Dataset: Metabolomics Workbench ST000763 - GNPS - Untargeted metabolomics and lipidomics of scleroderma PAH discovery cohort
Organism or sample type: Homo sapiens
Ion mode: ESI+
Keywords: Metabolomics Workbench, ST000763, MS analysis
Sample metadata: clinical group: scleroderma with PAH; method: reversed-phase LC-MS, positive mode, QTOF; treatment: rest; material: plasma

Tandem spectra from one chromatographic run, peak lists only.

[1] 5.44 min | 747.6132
184.0738 378
671.5493 24
689.5609 999
729.5872 17
729.6148 12
747.6044 562

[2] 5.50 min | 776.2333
146.9820 59
184.0736 96
223.0653 64
266.9997 57
281.0536 115
297.0824 45
341.0178 86
355.0688 283
371.1015 257
429.0917 119
445.1212 129
503.1091 117
519.1365 45
571.4716 107
593.4541 849
717.4473 999
730.5374 193
741.1949 85
749.5610 45
752.5045 41
776.2345 863

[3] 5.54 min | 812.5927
184.0739 156
476.3169 11
502.3292 10
547.4692 20
569.4558 23
601.5268 14
626.5287 21
627.5288 67
693.4443 51
695.4679 10
752.5178 158
753.4528 23
753.5095 17
754.5385 999
794.5876 34
794.6126 17
795.5219 10
798.5638 10

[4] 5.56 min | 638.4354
88.1132 290
223.0533 10
271.2055 8
279.1144 18
335.1798 19
453.1240 16
509.1801 84
565.2475 58
621.3109 394
638.4326 999

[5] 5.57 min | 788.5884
184.0735 168
219.1731 11
605.5247 12
701.5720 44
715.5922 15
730.5367 999
788.5910 644

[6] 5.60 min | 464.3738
71.0869 87
74.0979 717
85.1023 53
88.1145 49
149.0237 216
165.0930 133
254.1572 55
343.0176 85
405.3740 474
419.3071 94
429.3587 71
429.3796 190
431.0865 24
431.3855 24
447.3249 73
447.3512 373
447.3935 24
464.3676 999

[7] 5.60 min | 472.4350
74.0984 52
88.1108 43
129.0550 52
137.1337 18
177.1090 81
413.2719 93
414.2704 62
455.3789 98
455.3999 33
472.4367 999

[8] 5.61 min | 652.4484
101.1049 64
102.1282 249
317.2863 35
551.3275 12
635.3676 453
652.4550 999

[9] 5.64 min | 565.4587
59.0644 281
81.0676 9
131.0820 33
175.1495 26
223.0481 58
429.3721 211
489.3993 680
565.4562 999

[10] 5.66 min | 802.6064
203.1436 42
204.1467 16
219.1746 999
220.1780 679
567.3619 10
617.3416 11
619.4705 63
673.4056 15
729.4669 65
743.4603 70
785.5291 411
799.9930 18

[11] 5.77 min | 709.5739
184.0734 26
185.0777 23
186.0798 36
280.2655 32
496.5099 51
502.4913 82
520.4900 26
526.5200 556
650.5111 999

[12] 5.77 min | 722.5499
86.0994 6
184.0739 19
264.2616 7
280.2613 10
346.0102 7
462.7970 16
502.4985 58
520.5087 63
521.5045 12
638.4140 5
656.4307 12
682.4510 25
693.0095 75
693.5267 9
720.2542 5
722.5490 999

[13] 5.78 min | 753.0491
86.1046 25
146.9842 24
184.0727 378
502.4796 30
542.4777 12
542.5024 78
543.4954 39
619.4703 143
666.4440 17
666.4768 117
666.4978 90
703.5748 858
704.5749 111
723.5586 18
725.5543 999
726.5288 27
726.5601 146
726.6010 27
727.5600 27
743.4660 209
753.0387 166

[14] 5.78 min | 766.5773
146.9800 56
184.0742 803
185.0763 47
502.3372 46
542.4775 32
542.4974 120
543.4925 78
561.4880 98
583.4386 89
583.4667 65
646.4949 106
666.4796 243
666.5052 41
667.4961 196
703.5707 443
704.5809 647
705.5848 87
707.4641 319
708.5497 33
708.5656 46
725.5615 999
725.6109 43
726.5639 582
727.5585 43
727.5797 72
749.5320 47
757.5443 34
758.5475 90

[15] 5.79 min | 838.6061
184.0739 115
780.5558 999
838.6078 210

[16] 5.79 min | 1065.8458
184.0747 157
542.4924 39
666.4868 113
685.5602 13
703.5746 999
704.5833 63
714.5661 15
725.5569 759
726.5681 55
1065.8486 307

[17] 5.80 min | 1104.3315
184.0742 127
542.4863 10
542.4997 48
666.4942 192
667.4849 34
703.5780 999
704.5788 152
704.6329 23
719.4603 12
725.5086 12
725.5632 771
726.5539 260
727.5421 36
727.5684 40
743.4755 42
778.5285 21
778.5487 12
780.5270 12
780.5574 72
781.5422 64
801.5877 19
802.5031 19
802.5436 140
806.5624 19
1104.3274 728

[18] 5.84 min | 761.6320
184.0732 269
703.5739 999
756.5546 10

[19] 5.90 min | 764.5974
184.0737 714
337.2757 75
526.3312 22
579.5321 23
623.5040 999
706.5388 598
729.5928 23
751.5716 55

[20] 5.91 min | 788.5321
184.0733 321
185.0770 33
186.0772 10
361.2756 28
599.5029 39
603.5344 113
605.5172 33
647.5020 339
729.4692 23
729.5026 20
729.5917 86
730.5916 999

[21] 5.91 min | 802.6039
184.0737 231
219.1749 769
220.1781 325
597.4865 28
619.4714 345
729.4645 28
743.4640 370
744.5540 999
785.5323 168

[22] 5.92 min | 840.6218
184.0732 132
657.4807 11
781.4739 13
782.5712 999

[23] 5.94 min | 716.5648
184.0733 194
185.0745 8
236.2371 13
252.2729 7
264.2680 67
272.2592 6
282.2731 6
506.4898 24
518.4952 102
520.5099 18
536.5054 121
554.5129 15
574.4946 5
575.4955 53
609.2416 5
698.5574 320
716.5612 999

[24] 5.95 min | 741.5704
184.0734 124
185.0773 14
528.5131 12
529.5132 8
546.5406 8
558.5110 9
568.5020 9
569.5027 8
599.5081 14
600.5060 242
682.4556 20
682.4998 23
692.5060 14
693.4998 11
712.0385 12
726.5630 5
727.5574 9
729.5932 9
735.5517 10
736.0510 20
736.5582 22
741.5670 999

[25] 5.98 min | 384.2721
57.0728 14
88.1181 55
95.0899 26
102.1274 27
109.1041 19
118.9218 20
128.0667 10
162.9451 252
173.1371 24
193.0921 50
222.0237 101
255.1254 29
262.2510 131
297.2268 16
311.1812 48
367.2406 17
367.3555 34
375.2686 270
384.2738 999

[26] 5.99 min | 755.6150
146.9813 90
184.0739 839
550.4885 185
571.4724 74
572.4739 521
695.4723 66
696.4651 999

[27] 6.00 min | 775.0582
184.0752 36
478.3344 75
550.3380 46
646.9073 20
646.9424 30
684.4662 51
712.2730 31
755.5442 64
775.0521 999

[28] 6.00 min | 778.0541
184.0733 282
727.5773 34
730.2187 13
732.5529 999
733.5576 70
769.4940 10

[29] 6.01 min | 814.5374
184.0742 177
627.5330 17
628.5363 19
629.5432 92
673.5257 12
806.5709 999

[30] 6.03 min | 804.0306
184.0735 595
185.0707 59
185.0832 35
621.4714 108
745.4686 24
745.5032 24
780.5544 24
782.5660 568
782.5897 99
783.5763 999
784.5303 24
784.5743 427
785.5922 36

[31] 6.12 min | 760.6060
86.0981 23
125.0006 62
184.0734 999
185.0765 521
186.0783 259
758.1495 74

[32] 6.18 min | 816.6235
184.0732 152
758.5692 999
816.6142 249

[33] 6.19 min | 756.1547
124.9971 27
184.0726 999
185.0758 81
575.4995 38
575.5266 33
753.5779 21

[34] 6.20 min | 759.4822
86.0979 43
125.0000 99
166.0629 18
184.0724 999
184.8561 26
184.9610 51
185.0748 361
496.3390 29
497.3435 37
503.3311 18
576.5069 23
757.1497 148

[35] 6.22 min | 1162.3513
184.0737 85
758.5695 999
759.5738 122
760.5788 21
780.5502 47
781.5560 50
782.5704 50
783.5745 15
784.5837 44
785.5883 14
806.5627 23
807.5705 38
808.5842 533
809.5905 43
1162.3474 77

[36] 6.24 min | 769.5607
146.9795 16
184.0728 529
185.0749 41
502.3314 14
575.4955 15
580.5291 26
580.5567 13
586.4980 29
597.4841 125
599.5074 14
600.5078 44
710.4976 26
721.4775 156
722.4879 13
758.5676 999
759.5728 87
760.5792 21
761.5858 17

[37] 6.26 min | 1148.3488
184.0734 167
625.5176 45
693.5745 59
695.5720 24
721.4786 105
746.5599 317
753.5876 83
754.6054 61
758.5706 999
759.5472 65
759.5977 12
760.5900 37
765.5883 12
780.5524 717
781.5641 100
784.5706 235
784.5927 78
784.6154 25
785.5898 225
786.5904 50
806.5612 155
806.5754 63
808.5397 54
808.5777 613
809.5745 13
809.6077 38
1131.7600 45
1148.3461 148

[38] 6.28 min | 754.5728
125.0051 5
184.0730 157
313.2746 16
492.3411 7
582.5404 8
599.5022 109
695.4734 19
754.5692 999

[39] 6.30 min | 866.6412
184.0731 101
606.5520 40
808.5842 999
866.6336 283

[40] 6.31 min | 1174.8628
184.0737 104
623.5038 12
721.4724 10
721.4911 15
746.5763 115
747.4855 27
747.5144 21
747.5463 49
747.5796 35
747.6149 11
748.5056 12
758.5668 223
759.5765 127
760.5848 23
780.5490 240
781.5172 11
781.5599 175
782.5605 40
784.5856 999
785.5873 475
786.5867 51
798.5727 20
806.5678 566
807.5688 270
808.5856 93
1174.8567 485

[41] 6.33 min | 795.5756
184.0722 230
185.0764 21
528.3550 14
601.5240 25
612.5010 12
623.5008 128
626.5276 18
747.4929 162
748.4991 21
780.5604 11
782.5607 29
783.5807 14
784.5883 999
785.6028 102
786.5999 25
787.5952 12
790.5754 30
795.5829 671

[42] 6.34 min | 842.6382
184.0729 126
659.5015 13
783.4976 16
784.5863 999
842.6342 289

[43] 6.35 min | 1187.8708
184.0726 87
623.5009 46
624.5051 31
747.4899 79
748.4953 30
784.5869 735
785.5897 364
786.6032 25
798.6000 17
806.5682 999
807.5709 506
808.5808 67
1187.8682 462

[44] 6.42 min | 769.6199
184.0734 278
185.0768 85
186.0771 56
579.5356 116
580.5388 999
628.5306 40
694.5161 12
710.4968 13
731.6121 29
732.6130 30
752.5534 78
753.5861 44
754.5886 42

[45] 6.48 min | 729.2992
125.0018 25
184.0740 999

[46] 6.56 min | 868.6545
184.0732 116
768.5891 69
785.5776 32
810.5981 999
868.6470 276

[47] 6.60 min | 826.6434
184.0736 192
185.0746 28
364.2623 8
643.5170 7
685.5333 9
724.5104 7
725.5247 40
725.5508 11
766.5911 68
766.6186 15
767.5075 7
768.5524 16
768.5908 258
808.6617 9
826.6439 999

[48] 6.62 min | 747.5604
125.0021 24
184.0730 999
185.0767 262
186.0767 121
606.4949 35
704.4762 75
729.6129 32

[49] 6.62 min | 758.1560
86.0968 11
124.9997 26
184.0734 999
185.0760 62
739.6132 15
740.6163 21
756.1998 14

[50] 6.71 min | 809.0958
146.9808 127
184.0728 999
185.0746 46
603.5347 157
604.5344 73
625.5166 781
626.5225 391
749.5085 803
750.5118 563
760.5883 141
761.5883 113
782.5567 106
783.5720 109
786.6039 294
787.6041 63
788.6016 90

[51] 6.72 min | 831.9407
86.0976 16
166.0667 16
184.0719 550
185.0711 46
341.3095 42
648.5473 37
648.5813 75
649.4823 16
649.5210 443
649.5643 16
744.5716 19
744.5967 17
748.5901 29
772.5285 41
772.5493 63
772.5826 84
773.5093 400
773.5970 18
786.5593 58
786.6032 200
787.5939 49
808.5635 38
808.5839 18
810.6020 920
811.6000 999
812.6046 362
828.6097 20
829.9379 28
